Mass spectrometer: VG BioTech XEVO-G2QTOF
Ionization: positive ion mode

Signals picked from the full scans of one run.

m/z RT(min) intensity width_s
155.071 3.26 2.1e3 2
422.140 3.26 1.1e3 2
147.045 3.26 2.7e3 3
165.055 3.26 1.2e3 2
1139.302 3.26 9.6e2 2
443.099 3.27 9.9e2 2
1138.290 3.27 2.1e3 1
433.114 3.29 2.5e4 3
887.282 3.29 2.2e3 2
595.168 3.29 2.6e4 3
741.226 3.29 2.4e4 3
287.055 3.29 1.5e3 2
434.118 3.29 6.5e3 3
597.178 3.30 1.7e3 1
287.060 3.31 9.6e2 2
425.089 3.36 1.2e3 1
175.039 3.36 5.7e3 3
226.078 3.37 1.1e3 1
207.066 3.37 5.1e4 3
224.069 3.37 2.6e3 4
225.076 3.37 1.2e4 3
147.044 3.37 1.1e3 2
441.047 3.38 1.2e3 3
425.084 3.38 1.2e3 3
595.167 3.38 2.1e3 2
449.108 3.39 1.8e3 3
440.040 3.39 1.2e3 3
1257.351 3.43 2.9e3 4
1258.348 3.44 1.7e3 3
193.126 3.44 4.0e3 2
165.055 3.46 2.7e3 3
147.045 3.47 3.4e3 3
225.077 3.47 5.2e3 3
450.112 3.47 1.7e3 3
443.095 3.47 1.2e3 4
137.060 3.47 1.2e3 2
611.163 3.47 8.7e3 3
449.109 3.48 6.6e3 3
175.039 3.48 1.1e3 2
237.070 3.52 7.5e3 3
399.123 3.53 2.3e3 3
160.076 3.53 6.2e3 2
207.139 3.55 5.3e3 3
1181.299 3.56 1.4e3 2
303.050 3.56 1.1e3 2
1341.342 3.56 1.1e3 1
1342.325 3.57 1.2e3 1
1343.351 3.57 3.5e4 4
233.085 3.57 1.3e3 2
1342.342 3.57 1.2e3 2
1347.367 3.57 1.1e3 1
339.109 3.60 1.2e3 3
158.960 3.61 1.1e3 1
339.106 3.61 9.5e2 3
161.078 3.61 1.0e3 1
160.076 3.61 7.0e3 3
145.053 3.61 1.8e3 3
1345.373 3.63 2.4e3 1
235.181 3.63 4.1e4 4
1345.341 3.63 1.7e3 1
207.066 3.64 3.2e3 3
1344.378 3.64 2.4e3 2
193.050 3.67 1.7e3 3
325.058 3.67 2.1e3 3
325.054 3.68 2.2e3 1
172.097 3.69 4.2e3 3
595.167 3.70 3.8e4 3
433.113 3.70 3.2e4 3
597.172 3.70 3.3e3 3
287.056 3.71 4.1e3 3
435.118 3.71 2.0e3 3
596.171 3.71 1.3e4 3
449.109 3.74 9.5e3 3
625.178 3.77 9.4e3 3
463.124 3.77 6.8e3 3
596.166 3.77 1.0e3 0
626.181 3.78 3.2e3 3
287.056 3.80 3.2e3 3
128.107 3.82 1.4e3 2
189.094 3.85 1.1e3 1
219.102 3.85 2.1e3 2
1181.296 3.88 1.1e3 3
158.962 3.90 1.7e3 12
976.254 3.95 1.7e3 2
976.228 3.96 1.2e3 1
436.121 3.98 9.5e2 2
287.056 3.99 5.8e3 3
207.139 3.99 1.8e3 3
433.113 3.99 9.4e4 3
579.172 3.99 4.1e4 3
1157.320 3.99 9.6e2 1
977.251 3.99 1.0e3 3
976.245 4.01 2.9e3 6
975.241 4.02 6.4e3 7
323.128 4.02 1.4e3 2
503.192 4.03 1.5e3 2
237.070 4.03 2.1e3 2
311.127 4.03 1.5e3 1
130.065 4.03 1.1e3 2
160.076 4.04 1.7e3 3
